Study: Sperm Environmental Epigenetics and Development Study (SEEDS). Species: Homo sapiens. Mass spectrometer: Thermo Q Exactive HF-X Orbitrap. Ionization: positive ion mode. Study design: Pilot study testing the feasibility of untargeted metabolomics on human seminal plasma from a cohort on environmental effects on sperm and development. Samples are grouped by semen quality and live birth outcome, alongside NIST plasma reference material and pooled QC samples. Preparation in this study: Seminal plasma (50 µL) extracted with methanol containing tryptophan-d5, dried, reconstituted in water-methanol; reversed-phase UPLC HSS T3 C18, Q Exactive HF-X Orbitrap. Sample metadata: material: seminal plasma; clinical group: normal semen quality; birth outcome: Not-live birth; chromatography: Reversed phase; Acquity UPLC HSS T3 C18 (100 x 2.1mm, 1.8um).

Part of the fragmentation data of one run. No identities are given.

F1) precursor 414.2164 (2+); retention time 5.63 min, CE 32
High (over 50%): 72.0809, 88.0395, 370.7000
Mid (10 to 50%): 70.0653, 84.0444, 102.0546, 127.0866, 141.1021, 168.1134, 169.0964, 183.1129, 186.1240, 187.1075, 209.1284, 268.1656, 274.1885, 287.1350, 306.1782, 371.2008, 385.2187, 403.2300, 405.7057, 414.2168, 514.2632, 532.2714, 595.3226, 740.3928
Low (up to 10%): 115.0865

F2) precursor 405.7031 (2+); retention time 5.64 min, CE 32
High (over 50%): 279.1338, 405.7037
Mid (10 to 50%): 72.0810, 152.0708, 197.0923, 201.1226, 205.1337, 251.1396, 261.1241, 274.1873, 341.1845, 403.2298, 532.2736
Low (up to 10%): 70.0653, 84.0442, 102.0550, 110.0717, 112.0875, 115.0874, 158.0933, 163.0866, 175.1198, 183.1140, 239.1518, 280.1340, 287.1355, 341.6825, 533.2755

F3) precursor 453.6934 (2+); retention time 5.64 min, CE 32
High (over 50%): 87.0555, 426.6785, 435.6826
Mid (10 to 50%): 70.0655, 72.0808, 86.0966, 110.0719, 112.0878, 127.0871, 141.1023, 186.1235, 362.1563, 363.1358, 371.1632, 380.1655, 387.1166, 388.6751, 417.6741, 421.6841, 427.1795, 435.1802, 436.1830, 444.1908, 444.6833, 453.6884
Low (up to 10%): 185.1045, 201.1257, 214.1213

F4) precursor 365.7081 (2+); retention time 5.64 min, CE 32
High (over 50%): 72.0809, 171.1493
Mid (10 to 50%): 70.0653, 199.1444, 403.2288, 532.2728, 631.3455
Low (up to 10%): 55.0545, 73.0844, 88.0392, 112.0871, 115.0869, 138.0550, 172.1524, 183.1142, 198.1483, 201.1235, 229.1566, 239.1515, 274.1843, 287.1362, 304.1604, 385.2204, 501.2041, 514.2621, 533.2775

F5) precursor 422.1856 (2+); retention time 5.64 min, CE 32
High (over 50%): 186.1241, 631.3423
Mid (10 to 50%): 72.0811, 88.0395, 127.0873, 141.1019, 169.0976, 214.1191, 403.2302, 532.2715
Low (up to 10%): 70.0651, 87.0553, 102.0552, 171.1488, 183.1129, 201.1247, 229.1195, 239.1509, 274.1848, 287.1361, 316.1735, 405.7058, 502.3015, 631.1250, 740.3876

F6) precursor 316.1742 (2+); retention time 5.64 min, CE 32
High (over 50%): 72.0809
Mid (10 to 50%): 86.0964, 116.0709, 201.1231, 229.1173, 403.2302, 532.2731
Low (up to 10%): 55.0547, 70.0651, 73.0840, 84.0450, 84.0810, 102.0550, 112.0865, 115.0866, 129.1029, 173.1290, 183.1129, 196.1433, 197.1288, 239.1495, 274.1891, 287.1357, 306.6892, 316.1787, 404.2309, 514.2606, 533.2726

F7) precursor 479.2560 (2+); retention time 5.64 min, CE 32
High (over 50%): 84.0810, 110.0715, 129.1021, 470.2482
Mid (10 to 50%): 70.0652, 72.0809, 84.0448, 86.0960, 95.0602, 120.0810, 127.4047, 130.0488, 147.0764, 151.5203, 175.1122, 195.0874, 201.1255, 240.1403, 314.1394, 314.3524, 396.7221, 397.2256, 409.7629, 434.2896, 442.2626, 449.1404, 470.7532, 633.3472

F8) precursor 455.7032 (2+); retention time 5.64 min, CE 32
High (over 50%): 455.7023
Mid (10 to 50%): 72.0809, 86.0965, 110.0717, 156.0766, 186.1231, 382.1744, 391.1795, 446.6914, 447.1957
Low (up to 10%): 67.7145, 70.0653, 84.0809, 87.0548, 129.1032, 156.1033, 201.1212, 214.1214, 269.1580, 302.7950, 330.6284, 348.6326, 369.1491, 382.6767, 391.6891, 438.1860, 445.6971

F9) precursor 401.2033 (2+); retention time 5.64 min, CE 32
High (over 50%): 72.0811, 110.0722, 187.1078
Mid (10 to 50%): 108.7131, 129.1021, 156.0752, 302.7764, 401.2032

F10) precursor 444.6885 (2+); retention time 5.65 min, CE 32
High (over 50%): 380.1908
Mid (10 to 50%): 70.0292, 72.0808, 84.0442, 84.0807, 87.0553, 88.0391, 110.0706, 129.1027, 302.8000, 371.1833, 380.6880, 426.1956, 426.6847, 427.1797, 434.7068, 435.2079, 435.6907, 436.2054, 464.2244, 677.3560, 719.3810
Low (up to 10%): 70.0650, 86.0965, 112.0860, 186.1235, 236.1377, 421.6837

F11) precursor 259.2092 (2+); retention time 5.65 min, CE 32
High (over 50%): 250.6960, 259.2099
Mid (10 to 50%): 58.0655, 84.0809, 112.1121, 144.6258, 213.1612, 251.1981, 389.2797
Low (up to 10%): 81.0699, 85.0285, 98.0963, 127.0507, 129.1387, 138.1220, 187.6609, 202.9128, 213.6626, 218.8684, 219.1613, 220.6677, 227.9381, 241.6916, 299.2031, 317.2122, 390.2856, 460.3531, 461.3580

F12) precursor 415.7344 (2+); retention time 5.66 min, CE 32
High (over 50%): 110.0719, 129.1017
Mid (10 to 50%): 66.2049, 70.0659, 72.0810, 80.0907, 84.0449, 84.0811, 86.0965, 88.0404, 128.4256, 156.0771, 159.0747, 201.1240, 227.1393, 405.2322, 455.2555

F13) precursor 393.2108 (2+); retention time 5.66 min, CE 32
High (over 50%): 393.2110
Mid (10 to 50%): 72.0809, 175.0868, 234.1234
Low (up to 10%): 57.1439, 77.3910, 84.0443, 110.0719, 127.0865, 130.0873, 280.1318, 403.2325, 532.2629

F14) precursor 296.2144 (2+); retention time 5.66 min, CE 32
High (over 50%): 296.2146
Mid (10 to 50%): 116.0708, 158.1179, 434.3121
Low (up to 10%): 58.0653, 72.0809, 74.0492, 83.0490, 85.0642, 87.0442, 88.0753, 98.0966, 100.0759, 113.0599, 114.0910, 116.1063, 158.1469, 159.1215, 174.1482, 238.1731, 238.6726, 281.0502, 299.0614, 300.2175, 318.2255, 416.3012, 435.3157, 462.3086

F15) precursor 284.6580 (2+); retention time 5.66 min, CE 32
High (over 50%): 86.0965, 156.0770
Mid (10 to 50%): 110.0716, 188.0687, 455.2253
Low (up to 10%): 87.1003, 159.0765, 187.0730, 269.1607, 284.6603, 340.2007, 456.2254

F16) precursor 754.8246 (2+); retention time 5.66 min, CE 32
High (over 50%): 110.0715, 740.3397, 754.8247
Mid (10 to 50%): 129.1022, 136.0741, 263.1397, 643.2938, 725.3304, 725.6613, 725.9930, 740.0065, 740.6690
Low (up to 10%): 141.0665, 162.0909, 182.0831, 209.1386, 219.1128, 384.1650, 428.1894, 634.7859, 638.8073, 643.6223, 673.7827, 846.3713, 848.3726, 895.9183, 896.4121, 964.4315

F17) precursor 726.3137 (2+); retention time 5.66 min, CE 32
High (over 50%): 726.3167
Mid (10 to 50%): 110.0715, 129.1024
Low (up to 10%): 125.0714, 141.0656, 159.0779, 187.0716, 195.0841, 217.0812, 256.1451, 284.1416, 324.1378, 338.1342, 420.2114, 464.7128, 606.2783, 609.2712, 633.2782, 661.2748, 673.7933, 674.2879, 717.3128, 717.8022, 791.3561, 847.3485, 928.4134, 961.3812, 1032.4200

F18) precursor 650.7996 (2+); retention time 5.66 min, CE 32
High (over 50%): 110.0716, 650.7985
Mid (10 to 50%): 101.0705, 129.1018, 185.1651, 201.1232, 213.1603, 421.7144, 479.2269, 536.7534, 593.2836, 641.7907, 789.7098, 790.0393, 790.3727
Low (up to 10%): 102.0543, 140.0714, 203.1012, 225.0979, 231.0976, 253.0925, 462.2450, 590.3441, 642.2938, 753.0342, 753.3600, 756.3701, 833.4100

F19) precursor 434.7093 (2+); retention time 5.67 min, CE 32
High (over 50%): 110.0713, 201.1235
Mid (10 to 50%): 86.0966, 141.1026, 156.1021, 202.1260, 421.7136, 422.2140, 479.2283, 536.7468, 537.2429
Low (up to 10%): 84.0810, 88.0391, 129.1022, 130.0665, 229.1163, 253.0946, 357.6686, 368.1194, 462.2382, 472.6865, 479.7290, 527.7390, 528.2468, 537.7490, 577.2808, 590.3297, 705.3671

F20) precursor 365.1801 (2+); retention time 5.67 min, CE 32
High (over 50%): 70.0653, 234.0220, 307.0385, 342.7138
Mid (10 to 50%): 72.0811, 84.0817, 88.0392, 112.1126, 129.1389, 275.0445, 303.5620, 501.2076, 532.2780

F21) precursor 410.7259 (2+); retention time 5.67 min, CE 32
High (over 50%): 152.1071
Mid (10 to 50%): 84.0809, 110.0712, 129.1023, 136.0757, 138.0911, 139.0985, 264.1624, 302.7936, 392.2463, 404.5162, 576.9554
Low (up to 10%): 65.5047, 91.7402

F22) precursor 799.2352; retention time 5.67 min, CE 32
High (over 50%): 799.2342
Mid (10 to 50%): 110.0712
Low (up to 10%): 84.0449, 86.0964, 101.0708, 302.8149

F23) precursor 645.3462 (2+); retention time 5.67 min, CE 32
High (over 50%): 110.0719, 185.1651
Mid (10 to 50%): 101.0707, 102.0545, 129.1023, 130.0500, 136.0768, 140.0715, 147.0761, 195.0807, 213.1598, 225.0967, 231.0958, 259.0933, 453.1616, 640.3276, 720.8506, 748.1237, 748.3685, 748.6178, 748.8707
Low (up to 10%): 185.0923, 203.1059, 213.0872, 222.1214, 243.1355, 310.1367, 640.8247

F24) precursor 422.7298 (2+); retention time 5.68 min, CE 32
High (over 50%): 186.1245, 631.3438
Mid (10 to 50%): 59.0020, 72.0809, 88.0394, 120.0809, 127.0870, 141.1024, 169.0974, 214.1205, 216.5682, 229.1191, 234.4974, 287.1363, 302.8143, 306.4797, 403.2319, 532.2718, 627.4176
Low (up to 10%): 99.9634, 114.9445, 437.5933

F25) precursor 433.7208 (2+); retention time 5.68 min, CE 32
High (over 50%): 110.0711, 201.1237, 433.7225, 536.7432
Mid (10 to 50%): 70.0654, 86.0965, 88.0391, 129.1020, 141.1027, 156.1020, 369.2005, 421.7192, 479.2273, 537.2447
Low (up to 10%): 72.0807, 84.0451, 84.0810, 102.0546, 183.1121, 186.1250, 241.1277, 253.0930, 287.1440, 369.6962, 462.2508, 510.2239, 527.7255, 590.3403

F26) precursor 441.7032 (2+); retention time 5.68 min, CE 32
High (over 50%): 70.0652, 84.0809, 86.0963, 110.0715, 129.1031, 347.1663, 368.1744, 377.1826, 441.7000
Mid (10 to 50%): 71.1081, 72.0808, 84.1880, 109.1021, 165.0125, 215.5200, 302.7897, 318.8326, 347.6674

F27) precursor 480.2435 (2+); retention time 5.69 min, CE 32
High (over 50%): 186.1237
Mid (10 to 50%): 72.0808, 88.0393, 127.0867, 141.1022, 169.0971, 214.1184, 532.2727, 647.2996, 746.3684
Low (up to 10%): 70.0652, 87.0553, 112.0870, 115.0866, 187.1085, 215.1003, 239.1503, 241.1306, 259.0921, 313.1869, 403.2303, 416.1775, 533.2756, 747.3703

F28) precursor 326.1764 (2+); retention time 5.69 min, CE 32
High (over 50%): 84.0444, 110.0714, 187.1074
Mid (10 to 50%): 56.0497, 70.0652, 100.0753, 251.1494, 326.1769, 338.1822, 524.2811
Low (up to 10%): 84.0809, 111.0758, 138.0661, 143.0805, 171.0759, 183.1497, 197.0928, 211.1423, 215.1005, 216.1779, 262.6455, 288.1449, 304.1647, 320.1730, 324.1674, 339.1885, 364.1669, 437.2450

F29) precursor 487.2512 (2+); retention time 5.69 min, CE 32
High (over 50%): 186.1237, 760.3818
Mid (10 to 50%): 72.0808, 88.0393, 127.0868, 141.1024, 169.0975, 201.1245, 214.1188, 532.2749, 661.3154, 761.3887
Low (up to 10%): 70.0654, 84.0445, 87.0555, 102.0549, 110.0715, 129.1024, 183.1131, 187.1268, 229.1206, 239.1501, 313.1866, 416.1742, 433.2077, 487.2578, 662.3062, 869.4309

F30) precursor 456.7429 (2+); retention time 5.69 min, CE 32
High (over 50%): 110.0713, 201.1234
Mid (10 to 50%): 84.0808, 86.0963, 129.1025, 183.1127, 229.1180, 248.1586, 266.1601, 456.7437, 684.3627
Low (up to 10%): 72.0807, 88.0394, 120.0813, 141.1024, 156.1019, 201.0801, 202.1261, 251.1491, 344.1452, 385.2200, 399.2318, 437.2146, 447.7352, 498.2908, 565.3057, 569.3316, 685.3770

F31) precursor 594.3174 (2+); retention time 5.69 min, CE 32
High (over 50%): 84.0809, 86.0964, 110.0713, 129.1026, 203.1027, 231.0970
Mid (10 to 50%): 84.0443, 101.0707, 130.0495, 136.0765, 140.0709, 147.0768, 185.0926, 185.1668, 187.1433, 215.1391, 226.1196, 241.0804, 243.1418, 258.1091, 275.1371, 342.2077, 360.1340, 473.2203, 517.2677, 584.5861, 616.3427, 715.4004

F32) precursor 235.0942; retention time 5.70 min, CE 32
High (over 50%): 235.0949
Low (up to 10%): 84.9598, 102.0920, 179.1070

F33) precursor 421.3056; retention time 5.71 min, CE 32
High (over 50%): 70.0652, 72.0812, 84.0448, 110.0710, 302.7807
Mid (10 to 50%): 84.0819, 326.9215

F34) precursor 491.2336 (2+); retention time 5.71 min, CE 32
High (over 50%): 491.2345
Mid (10 to 50%): 186.1238, 426.7130
Low (up to 10%): 70.0651, 72.0809, 115.0865, 127.0867, 141.1017, 169.0959, 214.1193, 239.1502, 259.0929, 362.1915, 378.2083, 403.2344, 416.1781, 417.7027, 418.2050, 427.2137, 450.1967, 482.7217, 483.2223, 532.2739, 533.2767, 652.2505, 751.3228, 830.4356, 959.4833

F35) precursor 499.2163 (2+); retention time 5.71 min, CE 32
High (over 50%): 499.2171
Mid (10 to 50%): 186.1239, 331.6445, 340.1579, 340.6579, 361.1688, 361.6681, 370.1740, 434.6946, 490.2113, 490.7072
Low (up to 10%): 70.0654, 72.0809, 112.0871, 185.1032, 214.1192, 239.1518, 332.1507, 351.1339, 352.6564, 370.6743, 377.1503, 394.1763, 425.6904, 426.1861, 435.1977, 491.2020, 537.2349

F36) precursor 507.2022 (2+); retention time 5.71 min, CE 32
High (over 50%): 72.0809, 186.1240, 455.1968, 507.2024
Mid (10 to 50%): 112.0869, 127.0869, 141.1019, 169.0971, 185.1038, 214.1184, 239.1489, 369.1553, 369.6542, 390.6716, 410.1506, 419.6805, 425.1266, 433.2015, 433.6764, 434.1859, 442.6774, 455.6976, 482.1392, 498.1956, 498.6955, 581.2005, 701.2208, 800.2941

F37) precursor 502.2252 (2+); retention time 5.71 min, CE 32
High (over 50%): 502.2257
Mid (10 to 50%): 437.7022, 484.1920, 493.2101
Low (up to 10%): 70.0652, 72.0807, 87.0556, 186.1241, 236.1360, 278.1581, 352.1946, 364.1756, 373.1849, 378.2141, 428.6980, 429.1971, 438.2030, 450.1945, 475.1860, 475.6858, 483.6954, 484.6945, 493.7109, 494.2138, 506.2356, 663.3366, 705.3694, 981.4390

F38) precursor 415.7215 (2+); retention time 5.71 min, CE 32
High (over 50%): 72.0809, 186.1239
Mid (10 to 50%): 88.0394, 127.0868, 141.1024, 169.0973, 214.1186, 274.1874, 403.2301, 518.2577, 617.3260
Low (up to 10%): 70.0653, 87.0554, 112.0871, 115.0868, 152.0709, 175.1191, 187.1086, 215.0997, 239.1504, 251.1387, 256.1769, 287.1352, 304.1615, 398.6954, 404.2330, 618.3290

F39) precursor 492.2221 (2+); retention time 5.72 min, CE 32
High (over 50%): 72.0809, 186.1242, 427.2138
Mid (10 to 50%): 70.0652, 112.0876, 127.0861, 141.1021, 169.0967, 187.1312, 214.1185, 215.1184, 239.1504, 362.6889, 378.2126, 404.2215, 418.2042, 418.6971, 426.7157, 427.7155, 450.1963, 451.2025, 483.2242, 483.7192, 532.2695, 533.2742, 752.3243, 960.4785
Low (up to 10%): 353.6888

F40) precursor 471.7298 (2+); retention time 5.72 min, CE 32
High (over 50%): 72.0809, 187.1075, 428.2138
Mid (10 to 50%): 70.0653, 88.0394, 127.0866, 141.1024, 168.1133, 169.0965, 186.1240, 197.0916, 214.1178, 215.1024, 239.1506, 268.1656, 428.7161, 433.2050, 471.7341, 514.2621, 532.2728, 629.2865, 647.2988, 728.3577, 756.3547, 855.4249
Low (up to 10%): 112.0872, 196.1083, 463.2196

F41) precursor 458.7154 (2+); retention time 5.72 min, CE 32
High (over 50%): 86.0969, 110.0710, 201.1229
Mid (10 to 50%): 67.4047, 70.0655, 72.0813, 78.9765, 84.0443, 84.0812, 87.1001, 128.4317, 129.1031, 145.4271, 156.1000, 202.1250, 216.3510, 275.6584, 443.7366

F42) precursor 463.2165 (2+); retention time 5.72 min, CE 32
High (over 50%): 463.2164
Mid (10 to 50%): 72.0809, 152.0703, 197.0924, 251.1389, 279.1339, 532.2744, 647.2980
Low (up to 10%): 70.0654, 84.0442, 88.0392, 102.0549, 110.0722, 112.0871, 130.0500, 148.0610, 187.1077, 205.1334, 239.1503, 259.0948, 261.1237, 322.1779, 394.1651, 398.6962, 403.2264, 416.1792, 433.2044, 648.2931

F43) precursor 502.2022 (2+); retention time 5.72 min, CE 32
High (over 50%): 72.0809, 437.7038, 484.1907, 493.2143, 493.7124
Mid (10 to 50%): 70.0649, 86.0962, 87.0555, 110.0719, 186.1238, 236.1371, 278.1573, 352.1949, 364.1758, 373.1835, 378.2118, 428.7007, 429.1995, 438.2048, 450.1956, 475.1885, 475.6838, 483.6990, 484.6949, 492.2207, 506.2335, 663.3396, 705.3660

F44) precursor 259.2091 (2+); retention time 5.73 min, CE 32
High (over 50%): 250.6962, 259.2128
Mid (10 to 50%): 58.0652, 84.0444, 84.0808, 85.0282, 112.1121, 213.1619, 218.8668, 251.1984, 389.2792
Low (up to 10%): 75.0912, 81.0700, 98.0962, 127.0499, 130.0496, 144.6250, 148.0602, 164.8998, 202.9119, 203.9400, 213.6620, 219.1599, 227.9380, 241.0836, 241.6881, 390.2844, 460.3629

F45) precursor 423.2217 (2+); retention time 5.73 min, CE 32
High (over 50%): 72.0809, 171.1492
Mid (10 to 50%): 70.0654, 186.1241, 199.1440, 532.2747, 631.3423, 647.2992
Low (up to 10%): 86.0968, 88.0398, 110.0714, 112.0882, 115.0873, 127.0869, 141.1031, 169.0980, 187.1037, 201.1233, 214.1182, 239.1514, 259.0943, 274.1857, 287.1371, 403.2300, 416.1801, 533.2766, 632.3455, 648.3073

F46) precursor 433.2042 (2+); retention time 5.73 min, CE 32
High (over 50%): 433.2036
Low (up to 10%): 70.0653, 72.0808, 84.0441, 84.0803, 88.0756, 102.0547, 108.2923, 110.0720, 112.0868, 115.0871, 140.0815, 157.1080, 175.1198, 199.1086, 201.1249, 226.1201, 227.1030, 241.1288, 258.1569, 259.0935, 269.1229, 286.1485, 287.1350, 304.1617, 374.1566, 415.1938, 416.1783

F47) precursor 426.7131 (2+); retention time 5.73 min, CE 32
High (over 50%): 426.7130
Mid (10 to 50%): 186.1241, 362.1916, 403.2300
Low (up to 10%): 70.0655, 72.0810, 112.0873, 115.0864, 127.0871, 141.1035, 169.0971, 175.1190, 214.1187, 215.1006, 239.1505, 256.1774, 274.1879, 287.1341, 353.1864, 353.6827, 362.6944, 378.2125, 404.2328, 418.2018, 450.1964, 701.3886, 830.4425, 831.4459

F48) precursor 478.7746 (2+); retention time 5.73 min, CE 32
High (over 50%): 478.7746
Mid (10 to 50%): 84.0809, 129.1024, 130.0866, 147.1131, 204.1348, 275.1718
Low (up to 10%): 72.0809, 84.0443, 86.0964, 102.0551, 110.0714, 129.0668, 129.1249, 140.0713, 141.1025, 185.1656, 186.1235, 187.1067, 240.1335, 308.2163, 374.2389, 469.7655, 470.2491, 487.3280, 565.2955, 583.3085, 682.3724

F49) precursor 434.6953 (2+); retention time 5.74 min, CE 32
High (over 50%): 370.1743, 434.6957
Mid (10 to 50%): 142.0476, 290.0851, 331.6468, 340.1584, 340.6555, 361.1691, 361.6652, 370.6760, 426.1864
Low (up to 10%): 70.0652, 72.0809, 112.0871, 115.0867, 158.0441, 185.1048, 186.1236, 197.5924, 214.1190, 316.0651, 332.1480, 351.1350, 352.6519, 377.1492, 394.1762, 425.6913, 537.2339

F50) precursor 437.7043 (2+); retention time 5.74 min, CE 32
High (over 50%): 437.7034
Mid (10 to 50%): 87.0557, 110.0714, 364.1716, 373.1822, 373.6857, 428.6955
Low (up to 10%): 70.0650, 72.0807, 86.0962, 88.0393, 129.1026, 186.1248, 236.1373, 278.1592, 316.1312, 352.1960, 364.6741, 378.2122, 419.6691, 420.1789, 426.2039, 427.6983, 429.1958, 450.1970, 646.3325, 663.3368, 705.3711

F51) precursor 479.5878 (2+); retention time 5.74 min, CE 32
High (over 50%): 186.1241
Mid (10 to 50%): 72.0811, 88.0391, 127.0863, 141.1030, 169.0977, 214.1208, 532.2711, 647.3057, 746.3755
Low (up to 10%): 79.1518, 113.4241, 239.1517, 302.7648, 340.8094, 453.6523, 463.2298, 488.9114, 542.8552
